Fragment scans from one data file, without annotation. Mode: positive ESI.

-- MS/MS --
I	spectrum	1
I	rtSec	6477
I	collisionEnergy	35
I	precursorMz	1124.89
	932.67[530]
	951.53[463]
	958.82[557]
	959.78[527]
	1045.82[479]
	1103.06[541]
	1103.77[497]
	1104.83[389]
	1105.73[473]
	1106.65[859]
	1108.20[999]
	1109.04[338]
	1110.93[605]
	1111.96[522]

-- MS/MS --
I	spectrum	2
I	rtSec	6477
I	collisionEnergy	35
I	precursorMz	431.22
	320.94[224]
	340.89[111]
	341.94[133]
	343.14[644]
	346.62[114]
	358.45[304]
	360.20[999]
	360.83[679]
	386.81[153]
	387.78[140]
	408.20[110]
	413.40[247]
	416.65[111]
	430.85[259]

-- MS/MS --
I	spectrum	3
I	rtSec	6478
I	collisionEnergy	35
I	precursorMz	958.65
	789.47[491]
	808.23[309]
	847.39[293]
	882.40[328]
	890.27[272]
	893.53[448]
	894.80[579]
	896.18[419]
	897.24[688]
	940.41[782]
	941.67[999]
	943.50[519]
	945.54[578]
	946.98[889]

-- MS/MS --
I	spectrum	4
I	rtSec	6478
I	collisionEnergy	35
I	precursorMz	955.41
	762.21[136]
	780.61[98]
	886.65[80]
	888.66[82]
	892.48[77]
	935.17[423]
	935.86[142]
	937.21[367]
	938.06[256]
	938.94[193]
	939.63[353]
	940.25[251]
	941.71[999]
	942.95[90]

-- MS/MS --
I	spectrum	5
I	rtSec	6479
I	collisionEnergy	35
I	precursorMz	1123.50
	932.61[268]
	953.13[190]
	958.82[308]
	1045.65[253]
	1056.75[239]
	1102.69[148]
	1103.42[170]
	1104.29[293]
	1105.34[718]
	1106.24[999]
	1107.77[996]
	1108.83[487]
	1110.02[219]
	1110.96[373]

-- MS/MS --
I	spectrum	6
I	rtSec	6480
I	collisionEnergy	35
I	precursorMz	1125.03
	837.56[268]
	932.76[352]
	951.61[312]
	953.72[359]
	959.49[999]
	1045.70[339]
	1046.82[228]
	1061.09[246]
	1103.30[238]
	1104.11[287]
	1107.13[328]
	1108.45[574]
	1109.82[233]
	1111.60[276]

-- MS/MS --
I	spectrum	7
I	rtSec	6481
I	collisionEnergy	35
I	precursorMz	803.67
	560.85[228]
	561.67[144]
	711.11[210]
	758.55[160]
	783.27[170]
	784.25[235]
	785.32[278]
	786.11[372]
	787.60[999]
	788.51[453]
	789.24[464]
	790.13[641]
	791.06[153]
	791.76[225]

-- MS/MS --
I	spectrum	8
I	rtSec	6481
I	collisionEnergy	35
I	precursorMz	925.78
	580.81[283]
	658.35[433]
	705.79[308]
	714.84[293]
	716.25[300]
	780.55[999]
	781.44[826]
	837.06[407]
	850.61[242]
	855.64[306]
	907.30[557]
	908.13[243]
	911.67[323]
	912.50[543]

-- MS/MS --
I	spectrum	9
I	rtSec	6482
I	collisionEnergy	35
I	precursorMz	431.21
	209.00[167]
	318.93[193]
	321.07[504]
	341.05[159]
	342.03[93]
	343.00[466]
	356.97[95]
	358.87[118]
	359.89[157]
	360.70[999]
	412.53[131]
	413.19[243]
	415.24[111]
	421.46[90]

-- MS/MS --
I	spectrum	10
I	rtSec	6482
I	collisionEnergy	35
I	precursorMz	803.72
	496.63[218]
	560.92[243]
	561.67[183]
	781.36[186]
	782.89[230]
	783.66[388]
	784.67[396]
	785.62[507]
	786.47[485]
	787.48[747]
	788.35[999]
	789.36[433]
	790.44[823]
	791.94[255]

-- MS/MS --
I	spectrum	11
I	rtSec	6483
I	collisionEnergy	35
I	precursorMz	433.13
	320.97[471]
	323.01[336]
	344.94[313]
	353.38[357]
	360.77[258]
	361.83[396]
	363.03[222]
	377.17[266]
	388.56[258]
	389.51[225]
	409.64[240]
	415.17[729]
	416.27[999]
	433.35[546]

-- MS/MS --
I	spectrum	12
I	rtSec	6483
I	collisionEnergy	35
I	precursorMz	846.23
	452.41[71]
	573.33[55]
	661.64[220]
	672.29[61]
	708.40[64]
	765.43[70]
	775.37[68]
	780.87[102]
	801.64[145]
	802.73[61]
	827.58[999]
	828.60[947]
	829.63[198]
	830.92[113]

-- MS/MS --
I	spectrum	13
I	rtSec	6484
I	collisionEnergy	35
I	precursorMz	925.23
	696.77[299]
	714.95[999]
	735.74[252]
	770.09[251]
	780.63[618]
	797.07[247]
	802.05[314]
	807.66[373]
	836.97[636]
	849.09[377]
	854.35[404]
	858.66[259]
	908.85[632]
	911.14[396]

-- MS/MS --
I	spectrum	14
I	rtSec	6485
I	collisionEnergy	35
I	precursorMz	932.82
	741.43[143]
	758.50[232]
	780.77[103]
	861.22[175]
	865.52[97]
	867.11[92]
	870.56[102]
	888.54[266]
	914.57[999]
	915.67[559]
	916.68[150]
	918.09[98]
	918.75[97]
	920.40[252]

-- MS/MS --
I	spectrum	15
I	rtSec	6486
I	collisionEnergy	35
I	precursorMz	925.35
	658.19[370]
	714.98[960]
	761.75[349]
	779.94[375]
	780.76[999]
	781.58[640]
	812.88[372]
	854.07[882]
	855.00[536]
	859.34[506]
	865.92[356]
	911.13[448]
	911.90[747]
	912.65[382]

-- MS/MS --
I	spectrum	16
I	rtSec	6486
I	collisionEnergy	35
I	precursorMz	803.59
	482.74[164]
	561.04[208]
	711.24[237]
	758.57[125]
	783.61[381]
	784.74[209]
	785.80[496]
	786.52[197]
	787.36[445]
	788.27[999]
	789.18[386]
	789.95[420]
	790.79[407]
	791.83[218]

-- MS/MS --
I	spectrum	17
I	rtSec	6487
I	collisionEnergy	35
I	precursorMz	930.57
	758.60[640]
	770.21[588]
	788.28[330]
	846.73[402]
	849.78[428]
	853.90[651]
	858.66[710]
	867.24[385]
	911.52[599]
	912.59[902]
	913.70[331]
	915.58[521]
	916.58[579]
	918.35[999]

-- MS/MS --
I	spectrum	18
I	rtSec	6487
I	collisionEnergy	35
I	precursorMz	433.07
	296.17[314]
	321.09[651]
	322.94[718]
	353.34[554]
	362.08[382]
	363.74[319]
	389.92[355]
	406.82[601]
	407.60[318]
	415.10[843]
	416.29[999]
	417.25[544]
	424.44[404]
	433.07[602]

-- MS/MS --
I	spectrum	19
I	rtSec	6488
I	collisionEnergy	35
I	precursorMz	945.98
	780.17[64]
	780.99[81]
	836.81[84]
	884.05[67]
	926.03[410]
	927.73[615]
	928.71[244]
	929.66[244]
	930.40[999]
	931.33[233]
	932.16[598]
	933.12[613]
	934.26[148]
	935.49[79]

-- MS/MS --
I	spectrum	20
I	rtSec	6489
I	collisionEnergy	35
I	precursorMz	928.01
	380.05[182]
	658.38[163]
	715.04[212]
	758.66[428]
	759.63[258]
	762.74[221]
	780.45[541]
	781.48[272]
	837.48[191]
	845.67[197]
	854.66[929]
	859.06[999]
	911.81[545]
	913.25[319]

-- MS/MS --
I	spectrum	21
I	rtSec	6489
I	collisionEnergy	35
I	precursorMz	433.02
	272.26[99]
	317.92[83]
	320.95[183]
	323.00[187]
	345.03[109]
	346.94[85]
	361.81[142]
	377.19[123]
	379.40[77]
	388.60[104]
	409.79[122]
	415.09[999]
	416.12[227]
	432.82[263]

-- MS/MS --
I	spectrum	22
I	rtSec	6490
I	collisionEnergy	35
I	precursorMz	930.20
	603.75[218]
	725.59[241]
	768.01[178]
	788.34[184]
	814.05[183]
	817.67[435]
	871.45[174]
	911.47[278]
	912.52[311]
	913.83[999]
	914.45[427]
	915.32[598]
	916.32[356]
	918.20[361]

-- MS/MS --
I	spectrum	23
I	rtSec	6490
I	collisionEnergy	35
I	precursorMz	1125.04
	836.90[424]
	932.71[475]
	952.13[486]
	953.34[420]
	959.42[835]
	1045.80[561]
	1061.33[645]
	1103.09[611]
	1103.86[993]
	1106.60[688]
	1108.40[999]
	1109.30[454]
	1110.57[482]
	1111.33[429]

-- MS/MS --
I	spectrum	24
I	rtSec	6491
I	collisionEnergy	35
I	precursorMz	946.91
	714.86[212]
	780.56[225]
	857.69[168]
	926.58[376]
	927.72[263]
	928.63[366]
	929.47[355]
	930.36[432]
	931.06[999]
	931.84[540]
	932.50[506]
	933.21[458]
	934.02[430]
	934.82[385]

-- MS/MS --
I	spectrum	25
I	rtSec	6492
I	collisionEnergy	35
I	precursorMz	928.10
	379.96[204]
	758.65[512]
	759.55[287]
	762.52[254]
	780.43[570]
	781.50[323]
	836.96[219]
	845.64[208]
	846.66[178]
	850.34[229]
	854.32[743]
	859.05[999]
	911.58[533]
	913.06[252]

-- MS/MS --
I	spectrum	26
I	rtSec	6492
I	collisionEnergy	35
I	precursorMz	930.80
	664.39[172]
	758.63[568]
	759.74[296]
	780.49[263]
	838.88[305]
	845.57[181]
	854.42[445]
	857.74[214]
	859.16[999]
	886.06[241]
	911.82[246]
	912.54[208]
	913.67[436]
	916.57[233]

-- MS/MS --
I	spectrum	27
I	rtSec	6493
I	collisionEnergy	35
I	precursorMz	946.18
	780.53[90]
	781.52[80]
	836.73[82]
	853.78[69]
	868.81[69]
	876.09[63]
	926.14[601]
	927.47[288]
	928.23[540]
	929.59[257]
	930.48[999]
	931.59[577]
	932.59[702]
	933.42[463]

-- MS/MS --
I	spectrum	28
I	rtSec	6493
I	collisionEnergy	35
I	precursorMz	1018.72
	786.97[293]
	829.61[703]
	842.16[376]
	879.68[425]
	893.16[385]
	928.74[564]
	939.64[294]
	942.63[999]
	943.79[620]
	944.60[753]
	950.06[531]
	951.51[501]
	1001.65[383]
	1007.10[942]

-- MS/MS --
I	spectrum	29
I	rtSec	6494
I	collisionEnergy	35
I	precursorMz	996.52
	552.40[260]
	589.38[267]
	668.37[270]
	802.41[638]
	819.76[396]
	822.09[299]
	879.23[339]
	882.71[293]
	903.63[435]
	911.59[695]
	934.87[423]
	976.44[267]
	979.65[979]
	983.40[999]

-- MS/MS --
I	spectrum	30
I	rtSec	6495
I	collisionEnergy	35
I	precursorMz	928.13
	380.05[199]
	714.91[241]
	758.61[499]
	759.63[436]
	762.92[215]
	780.19[322]
	780.87[728]
	837.09[220]
	845.72[293]
	850.24[229]
	854.10[235]
	854.71[640]
	859.03[999]
	911.70[450]

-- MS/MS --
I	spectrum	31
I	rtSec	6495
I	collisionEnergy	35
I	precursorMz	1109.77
	664.60[280]
	758.63[307]
	837.19[404]
	845.57[337]
	878.58[474]
	932.63[523]
	933.87[299]
	951.77[529]
	953.42[999]
	954.16[732]
	993.78[225]
	1032.33[492]
	1045.87[755]
	1046.73[969]

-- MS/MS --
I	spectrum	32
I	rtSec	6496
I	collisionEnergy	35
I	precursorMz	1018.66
	588.53[321]
	691.39[291]
	716.61[923]
	811.67[242]
	829.62[999]
	836.89[326]
	868.25[575]
	898.38[335]
	933.95[320]
	942.53[941]
	944.91[307]
	950.02[305]
	952.92[352]
	1000.43[424]

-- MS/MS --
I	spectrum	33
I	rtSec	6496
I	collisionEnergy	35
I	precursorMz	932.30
	521.40[87]
	741.47[78]
	758.56[141]
	853.69[120]
	870.71[114]
	887.22[101]
	888.52[217]
	913.26[91]
	914.60[999]
	915.65[419]
	916.93[100]
	918.43[176]
	919.42[155]
	920.18[96]

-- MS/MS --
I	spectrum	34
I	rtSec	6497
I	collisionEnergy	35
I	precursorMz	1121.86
	932.52[564]
	958.39[512]
	967.96[453]
	973.09[793]
	973.92[858]
	1045.78[493]
	1047.10[465]
	1054.00[390]
	1061.17[408]
	1103.98[496]
	1105.30[813]
	1106.59[385]
	1107.66[412]
	1108.91[999]

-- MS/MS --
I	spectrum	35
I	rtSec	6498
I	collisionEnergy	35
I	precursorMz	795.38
	501.10[197]
	532.33[393]
	588.72[207]
	615.16[311]
	675.19[194]
	676.24[219]
	721.29[433]
	775.13[335]
	777.40[931]
	778.43[335]
	779.96[401]
	780.73[388]
	781.92[999]
	786.46[236]

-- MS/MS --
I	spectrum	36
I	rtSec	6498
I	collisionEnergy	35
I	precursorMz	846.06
	661.46[152]
	768.50[131]
	775.49[97]
	781.88[117]
	784.08[121]
	785.62[86]
	801.69[91]
	826.99[219]
	827.85[851]
	828.56[999]
	829.64[227]
	831.43[102]
	832.09[118]
	834.49[143]

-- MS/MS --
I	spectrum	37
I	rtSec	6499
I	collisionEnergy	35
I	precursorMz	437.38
	259.08[30]
	272.94[28]
	303.24[999]
	304.20[120]
	418.71[24]
	419.39[35]

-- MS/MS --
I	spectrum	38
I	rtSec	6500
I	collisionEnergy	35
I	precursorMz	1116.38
	664.44[104]
	845.12[106]
	932.64[100]
	943.37[267]
	951.62[97]
	959.12[112]
	964.82[245]
	966.73[131]
	1043.57[110]
	1044.23[85]
	1054.00[203]
	1099.39[153]
	1100.10[275]
	1103.46[999]

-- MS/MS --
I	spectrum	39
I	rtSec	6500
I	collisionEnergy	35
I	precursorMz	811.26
	496.42[92]
	561.07[175]
	748.85[98]
	750.05[138]
	766.59[108]
	791.34[174]
	792.47[241]
	793.62[354]
	794.63[224]
	795.65[999]
	796.82[732]
	797.99[631]
	799.10[269]
	799.80[176]

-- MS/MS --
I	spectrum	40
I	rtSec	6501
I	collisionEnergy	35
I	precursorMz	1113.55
	664.50[244]
	758.54[224]
	779.53[256]
	836.95[287]
	932.73[320]
	951.55[429]
	952.76[386]
	953.62[274]
	959.19[999]
	959.99[341]
	999.13[230]
	1045.77[413]
	1046.68[223]
	1049.94[510]

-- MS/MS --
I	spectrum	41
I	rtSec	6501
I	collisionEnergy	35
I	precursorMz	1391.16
	758.58[248]
	779.50[262]
	837.32[230]
	932.56[413]
	951.41[559]
	1045.74[506]
	1120.65[373]
	1202.08[581]
	1224.59[271]
	1251.25[259]
	1312.15[475]
	1316.22[999]
	1326.22[263]
	1375.08[582]

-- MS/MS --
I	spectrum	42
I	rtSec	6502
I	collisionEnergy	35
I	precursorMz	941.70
	743.31[388]
	758.88[353]
	781.05[579]
	792.86[505]
	828.18[643]
	864.17[381]
	870.71[388]
	872.52[377]
	875.98[647]
	877.86[377]
	923.41[813]
	924.07[999]
	926.77[901]
	928.48[562]

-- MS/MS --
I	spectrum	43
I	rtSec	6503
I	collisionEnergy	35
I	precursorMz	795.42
	480.64[269]
	627.60[233]
	672.63[196]
	678.04[294]
	705.20[191]
	730.68[562]
	750.73[649]
	775.39[340]
	777.27[258]
	779.36[191]
	780.32[407]
	781.74[661]
	782.56[999]
	786.25[389]

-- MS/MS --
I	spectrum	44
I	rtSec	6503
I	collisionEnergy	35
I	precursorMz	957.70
	489.39[111]
	742.05[134]
	783.51[155]
	816.65[119]
	827.26[124]
	878.19[148]
	889.61[188]
	894.95[131]
	937.60[166]
	939.66[999]
	940.68[738]
	942.55[529]
	943.54[280]
	944.43[599]

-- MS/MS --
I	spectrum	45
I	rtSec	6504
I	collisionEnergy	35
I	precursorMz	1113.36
	664.53[227]
	779.53[269]
	837.03[361]
	932.75[413]
	951.54[487]
	952.74[383]
	954.02[248]
	959.08[999]
	959.94[474]
	966.74[246]
	1045.88[452]
	1046.80[277]
	1049.32[237]
	1050.02[317]

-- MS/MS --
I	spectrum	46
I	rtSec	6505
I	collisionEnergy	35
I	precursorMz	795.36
	380.09[282]
	439.87[483]
	626.62[266]
	667.38[247]
	713.96[258]
	715.91[257]
	717.17[256]
	730.59[285]
	750.43[261]
	777.55[753]
	778.75[433]
	780.12[999]
	782.30[464]
	786.46[220]

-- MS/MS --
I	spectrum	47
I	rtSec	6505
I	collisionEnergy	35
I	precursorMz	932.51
	741.44[178]
	758.44[208]
	792.61[115]
	810.51[111]
	856.98[106]
	859.74[126]
	861.52[108]
	864.81[148]
	867.67[106]
	888.58[388]
	914.71[999]
	915.66[465]
	917.04[123]
	918.18[133]

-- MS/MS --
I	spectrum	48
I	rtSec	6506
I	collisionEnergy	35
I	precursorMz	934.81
	758.60[85]
	780.33[347]
	781.45[149]
	854.28[89]
	857.55[211]
	864.01[96]
	914.37[99]
	915.24[179]
	916.01[234]
	916.95[999]
	919.27[610]
	920.44[254]
	921.21[381]
	922.67[246]

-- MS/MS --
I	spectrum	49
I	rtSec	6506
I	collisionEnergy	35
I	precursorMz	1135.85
	918.67[153]
	932.73[170]
	1066.61[197]
	1070.23[125]
	1071.41[157]
	1115.17[345]
	1115.89[251]
	1116.88[584]
	1117.89[999]
	1119.13[836]
	1120.28[866]
	1121.23[126]
	1122.58[186]
	1123.41[329]

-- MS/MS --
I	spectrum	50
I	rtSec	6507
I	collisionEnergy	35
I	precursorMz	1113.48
	664.50[186]
	779.73[279]
	837.53[196]
	878.55[188]
	932.68[230]
	951.59[425]
	952.62[174]
	953.43[167]
	954.04[188]
	958.72[222]
	959.46[999]
	1045.87[306]
	1046.81[270]
	1049.76[402]

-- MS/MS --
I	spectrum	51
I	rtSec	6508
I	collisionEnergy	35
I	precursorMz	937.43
	780.41[224]
	781.39[200]
	862.80[120]
	873.18[130]
	917.08[172]
	918.91[358]
	919.79[999]
	921.03[608]
	922.03[550]
	922.70[127]
	923.94[405]
	924.64[151]
	925.35[120]
	926.35[131]

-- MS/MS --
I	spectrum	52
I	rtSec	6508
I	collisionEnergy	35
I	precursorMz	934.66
	779.78[186]
	780.59[146]
	861.70[158]
	863.44[311]
	864.40[328]
	914.51[459]
	915.69[254]
	916.75[999]
	918.27[397]
	919.22[847]
	920.22[155]
	920.96[285]
	921.85[212]
	922.71[173]

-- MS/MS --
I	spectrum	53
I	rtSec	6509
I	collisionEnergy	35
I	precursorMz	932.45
	662.87[132]
	741.74[125]
	758.48[208]
	780.81[145]
	810.30[177]
	853.51[117]
	856.05[181]
	862.08[113]
	888.80[273]
	914.62[999]
	915.51[470]
	916.73[126]
	919.00[170]
	921.05[120]

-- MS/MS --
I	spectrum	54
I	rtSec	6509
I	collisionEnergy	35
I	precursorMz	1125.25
	837.51[286]
	932.70[293]
	933.71[227]
	953.69[338]
	959.72[590]
	978.12[303]
	979.02[267]
	1045.90[291]
	1061.33[352]
	1103.78[999]
	1107.12[358]
	1108.40[380]
	1110.53[212]
	1111.58[559]

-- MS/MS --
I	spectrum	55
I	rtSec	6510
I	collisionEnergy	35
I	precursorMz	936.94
	762.36[87]
	780.24[338]
	781.41[131]
	787.82[79]
	863.22[86]
	875.84[103]
	917.00[579]
	918.13[270]
	919.02[667]
	920.21[349]
	921.22[999]
	922.17[441]
	923.19[837]
	924.34[505]

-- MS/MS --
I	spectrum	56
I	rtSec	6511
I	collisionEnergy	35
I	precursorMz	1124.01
	932.64[203]
	959.07[514]
	977.80[263]
	1045.68[245]
	1056.49[221]
	1060.62[353]
	1103.23[302]
	1105.15[571]
	1106.23[999]
	1107.65[954]
	1108.39[441]
	1109.15[249]
	1110.34[306]
	1111.26[449]

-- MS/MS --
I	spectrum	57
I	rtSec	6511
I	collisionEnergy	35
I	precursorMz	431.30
	208.95[176]
	318.90[523]
	320.96[999]
	341.12[81]
	343.03[332]
	358.04[94]
	358.69[151]
	360.04[224]
	360.87[579]
	367.28[99]
	371.16[98]
	390.14[231]
	407.71[175]
	413.14[962]

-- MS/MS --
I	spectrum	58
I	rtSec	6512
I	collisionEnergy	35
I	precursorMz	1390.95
	845.67[309]
	932.65[500]
	951.51[999]
	1045.73[367]
	1111.47[307]
	1120.67[367]
	1168.03[330]
	1201.67[811]
	1258.37[349]
	1316.08[981]
	1320.99[317]
	1325.96[315]
	1372.37[318]
	1374.79[344]

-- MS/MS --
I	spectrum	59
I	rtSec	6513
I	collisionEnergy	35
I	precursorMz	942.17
	788.50[162]
	794.52[226]
	806.65[161]
	812.35[154]
	856.79[179]
	862.11[161]
	878.80[181]
	881.26[323]
	907.38[144]
	922.23[139]
	923.94[535]
	924.96[304]
	926.53[698]
	928.15[999]

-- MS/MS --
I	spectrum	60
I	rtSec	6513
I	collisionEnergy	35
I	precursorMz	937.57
	714.76[165]
	780.38[382]
	781.24[215]
	869.27[140]
	917.20[210]
	918.12[116]
	919.34[290]
	920.07[999]
	920.95[155]
	921.61[353]
	922.47[628]
	923.88[536]
	924.77[119]
	925.88[138]

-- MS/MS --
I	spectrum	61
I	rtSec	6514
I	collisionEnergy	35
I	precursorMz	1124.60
	932.76[310]
	953.55[319]
	959.19[364]
	960.03[281]
	978.37[436]
	1045.74[256]
	1102.96[368]
	1104.02[399]
	1105.09[498]
	1106.10[642]
	1107.72[999]
	1108.73[440]
	1109.52[298]
	1111.18[438]

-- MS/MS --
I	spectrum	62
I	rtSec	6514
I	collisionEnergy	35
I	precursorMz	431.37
	208.95[179]
	319.08[522]
	320.88[999]
	341.08[115]
	343.09[286]
	354.90[120]
	358.87[110]
	359.96[168]
	360.72[510]
	387.04[133]
	390.15[117]
	407.83[201]
	413.23[839]
	414.19[116]

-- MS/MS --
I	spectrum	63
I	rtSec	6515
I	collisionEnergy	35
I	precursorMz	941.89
	771.74[194]
	850.92[180]
	859.51[155]
	874.21[212]
	878.79[346]
	921.71[494]
	923.62[469]
	924.44[244]
	925.87[487]
	926.57[446]
	927.45[388]
	928.36[999]
	929.99[309]
	930.76[178]

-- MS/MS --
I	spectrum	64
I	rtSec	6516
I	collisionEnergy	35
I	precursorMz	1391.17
	836.94[569]
	932.70[414]
	951.46[845]
	991.47[302]
	1045.81[603]
	1115.80[276]
	1120.66[498]
	1201.20[442]
	1202.25[999]
	1312.11[338]
	1316.24[758]
	1326.21[264]
	1374.61[271]
	1375.45[477]

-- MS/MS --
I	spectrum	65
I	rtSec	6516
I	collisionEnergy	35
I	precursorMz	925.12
	627.93[233]
	631.90[178]
	641.41[344]
	715.51[293]
	759.23[298]
	780.81[999]
	781.46[258]
	838.91[282]
	846.70[174]
	847.32[297]
	858.34[221]
	907.53[477]
	908.35[215]
	916.22[200]

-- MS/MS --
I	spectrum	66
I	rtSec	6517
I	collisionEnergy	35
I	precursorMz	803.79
	496.61[128]
	560.90[144]
	561.60[105]
	711.23[143]
	782.79[143]
	783.71[177]
	784.76[201]
	786.04[694]
	787.00[245]
	787.65[188]
	788.45[999]
	789.47[296]
	790.45[586]
	791.75[158]

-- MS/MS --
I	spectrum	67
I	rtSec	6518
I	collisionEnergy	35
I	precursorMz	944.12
	714.51[299]
	864.67[178]
	874.86[239]
	876.68[317]
	878.26[295]
	883.47[297]
	924.18[215]
	925.93[390]
	926.84[618]
	927.88[729]
	928.71[319]
	930.07[999]
	930.70[195]
	931.96[400]

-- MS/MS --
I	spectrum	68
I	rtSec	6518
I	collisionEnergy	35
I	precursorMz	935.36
	758.74[93]
	847.09[92]
	854.21[149]
	859.96[95]
	869.21[98]
	870.16[99]
	890.68[126]
	915.41[112]
	916.57[158]
	917.28[999]
	919.35[159]
	920.29[99]
	921.24[102]
	922.35[114]

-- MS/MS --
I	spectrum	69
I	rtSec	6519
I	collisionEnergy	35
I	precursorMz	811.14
	496.44[275]
	561.04[484]
	725.03[270]
	744.09[271]
	748.12[231]
	765.88[329]
	791.40[425]
	792.33[585]
	793.49[916]
	795.15[445]
	795.93[999]
	797.25[920]
	798.11[879]
	799.18[772]

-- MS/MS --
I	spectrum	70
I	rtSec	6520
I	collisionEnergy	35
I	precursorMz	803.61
	496.54[153]
	560.82[142]
	589.49[139]
	710.75[155]
	758.80[140]
	783.29[196]
	784.58[160]
	785.40[169]
	786.11[741]
	787.05[143]
	787.69[294]
	788.45[999]
	789.42[152]
	790.41[523]

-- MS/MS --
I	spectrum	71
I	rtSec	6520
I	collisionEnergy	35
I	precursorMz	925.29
	706.38[455]
	715.86[999]
	771.46[321]
	779.85[441]
	780.73[718]
	836.90[603]
	840.37[418]
	845.66[325]
	846.33[577]
	850.22[486]
	906.54[669]
	907.52[427]
	908.36[567]
	913.42[681]

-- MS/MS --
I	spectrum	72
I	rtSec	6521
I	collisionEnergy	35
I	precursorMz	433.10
	243.03[240]
	320.90[433]
	322.65[275]
	344.82[593]
	362.53[635]
	363.65[291]
	387.98[304]
	388.96[342]
	390.15[351]
	414.45[508]
	415.47[724]
	416.36[408]
	421.34[311]
	432.93[999]

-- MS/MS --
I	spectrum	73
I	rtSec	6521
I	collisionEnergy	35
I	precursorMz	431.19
	208.93[205]
	318.82[509]
	320.92[995]
	343.13[698]
	358.54[219]
	360.05[605]
	360.71[830]
	371.17[169]
	375.15[190]
	387.38[216]
	407.61[223]
	412.06[173]
	413.21[999]
	421.21[504]

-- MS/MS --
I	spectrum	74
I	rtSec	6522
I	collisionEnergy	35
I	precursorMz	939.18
	580.88[424]
	766.62[524]
	780.38[318]
	796.66[999]
	805.31[808]
	828.53[310]
	863.70[547]
	865.28[576]
	875.64[386]
	919.34[386]
	920.77[417]
	924.16[572]
	925.33[568]
	926.83[478]

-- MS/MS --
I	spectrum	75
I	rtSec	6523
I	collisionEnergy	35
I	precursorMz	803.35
	561.12[309]
	710.87[190]
	711.49[310]
	714.81[143]
	732.78[170]
	758.52[257]
	783.88[510]
	785.23[515]
	786.11[704]
	787.41[503]
	788.19[999]
	789.42[225]
	790.41[756]
	791.31[178]

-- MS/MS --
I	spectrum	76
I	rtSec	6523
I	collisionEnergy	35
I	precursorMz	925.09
	399.22[227]
	619.59[241]
	763.99[186]
	780.61[999]
	781.29[428]
	788.47[308]
	807.54[182]
	811.66[215]
	836.89[185]
	850.24[386]
	854.86[322]
	907.16[299]
	908.53[271]
	911.51[310]

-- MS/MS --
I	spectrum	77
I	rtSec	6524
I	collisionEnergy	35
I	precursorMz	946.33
	780.29[145]
	837.06[154]
	876.46[220]
	881.46[179]
	884.16[163]
	926.21[415]
	927.14[163]
	928.19[979]
	929.19[286]
	930.21[726]
	931.22[999]
	932.41[953]
	933.14[461]
	934.20[477]

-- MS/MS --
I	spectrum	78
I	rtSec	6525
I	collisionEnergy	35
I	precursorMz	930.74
	628.29[341]
	694.02[353]
	767.82[408]
	783.31[747]
	791.96[413]
	797.64[376]
	806.63[445]
	839.11[617]
	864.66[408]
	871.02[557]
	873.37[926]
	912.19[410]
	913.14[760]
	918.16[999]

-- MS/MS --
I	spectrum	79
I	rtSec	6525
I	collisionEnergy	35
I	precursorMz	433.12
	287.30[225]
	320.94[247]
	323.01[351]
	361.69[377]
	362.80[234]
	377.54[310]
	379.48[260]
	388.46[377]
	389.93[231]
	391.54[246]
	414.82[817]
	415.53[821]
	424.47[241]
	433.16[999]

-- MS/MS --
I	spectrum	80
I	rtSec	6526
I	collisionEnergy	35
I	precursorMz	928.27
	380.15[304]
	715.41[230]
	758.66[514]
	759.63[370]
	762.98[445]
	780.59[685]
	781.46[367]
	837.73[277]
	845.75[254]
	847.00[238]
	854.76[999]
	859.12[974]
	911.82[517]
	913.38[301]

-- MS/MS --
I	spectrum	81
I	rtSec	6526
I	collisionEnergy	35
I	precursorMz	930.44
	396.46[433]
	637.97[377]
	658.85[342]
	662.65[388]
	680.21[537]
	773.07[344]
	780.23[595]
	806.86[470]
	814.74[344]
	816.74[583]
	912.31[999]
	913.41[587]
	917.58[356]
	918.44[851]

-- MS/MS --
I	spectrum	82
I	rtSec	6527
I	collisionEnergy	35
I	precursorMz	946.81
	780.72[381]
	865.13[230]
	867.96[177]
	878.38[238]
	883.53[287]
	926.34[261]
	927.66[345]
	928.49[466]
	929.71[649]
	930.76[868]
	931.46[999]
	932.30[662]
	933.18[990]
	934.21[320]

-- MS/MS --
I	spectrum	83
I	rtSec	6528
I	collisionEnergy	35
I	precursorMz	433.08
	284.96[388]
	314.71[301]
	321.13[433]
	323.06[343]
	362.35[454]
	372.32[387]
	375.10[232]
	388.85[256]
	389.75[346]
	408.01[339]
	414.93[999]
	416.13[613]
	424.01[263]
	433.07[332]

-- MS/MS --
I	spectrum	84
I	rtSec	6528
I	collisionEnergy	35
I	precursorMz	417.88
	119.04[310]
	119.90[399]
	262.90[253]
	291.18[286]
	297.24[280]
	329.12[264]
	344.13[263]
	344.95[247]
	358.14[472]
	372.22[509]
	375.97[361]
	399.24[360]
	400.16[999]
	417.57[302]

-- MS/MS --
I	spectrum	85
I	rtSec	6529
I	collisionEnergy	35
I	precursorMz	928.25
	380.00[458]
	758.61[704]
	759.55[488]
	762.51[507]
	771.94[365]
	780.45[936]
	781.26[403]
	781.86[400]
	850.29[362]
	854.30[499]
	855.02[664]
	858.90[705]
	859.52[999]
	911.70[707]

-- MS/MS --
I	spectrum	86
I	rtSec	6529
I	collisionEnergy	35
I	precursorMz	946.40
	780.47[150]
	808.81[114]
	818.70[90]
	836.90[123]
	860.82[102]
	926.03[262]
	928.19[907]
	928.99[350]
	930.28[394]
	930.99[665]
	931.79[157]
	932.80[999]
	933.82[158]
	935.70[89]

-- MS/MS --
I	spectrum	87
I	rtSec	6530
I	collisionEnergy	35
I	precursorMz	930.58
	657.67[662]
	689.94[683]
	694.12[659]
	707.44[560]
	755.02[415]
	819.05[668]
	854.14[685]
	858.55[774]
	868.54[736]
	886.42[502]
	912.50[833]
	913.72[599]
	919.12[999]
	920.91[834]

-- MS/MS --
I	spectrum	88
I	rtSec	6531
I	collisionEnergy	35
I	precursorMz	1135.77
	972.06[190]
	978.13[264]
	979.54[202]
	1072.47[223]
	1115.79[501]
	1116.74[717]
	1117.69[738]
	1118.70[983]
	1119.56[999]
	1120.17[380]
	1120.77[481]
	1121.74[393]
	1122.59[454]
	1123.30[368]

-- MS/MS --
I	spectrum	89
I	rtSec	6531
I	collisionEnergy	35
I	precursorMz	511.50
	287.84[387]
	341.75[325]
	375.35[269]
	377.14[413]
	401.07[298]
	425.29[338]
	436.82[495]
	439.97[257]
	440.59[474]
	454.79[433]
	467.34[334]
	493.29[999]
	494.07[304]
	502.45[584]

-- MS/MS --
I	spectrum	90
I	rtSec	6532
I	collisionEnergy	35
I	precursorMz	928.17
	379.99[215]
	640.38[225]
	758.58[542]
	759.64[433]
	762.73[699]
	780.59[359]
	781.36[395]
	845.63[253]
	850.23[221]
	854.60[884]
	855.37[288]
	859.31[999]
	911.78[485]
	913.47[364]

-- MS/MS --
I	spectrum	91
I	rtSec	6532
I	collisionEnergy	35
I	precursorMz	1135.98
	932.57[196]
	959.41[191]
	972.77[135]
	978.45[289]
	1066.49[142]
	1072.15[163]
	1073.23[134]
	1115.70[300]
	1116.78[447]
	1117.78[999]
	1119.18[756]
	1119.95[700]
	1120.91[433]
	1123.16[443]
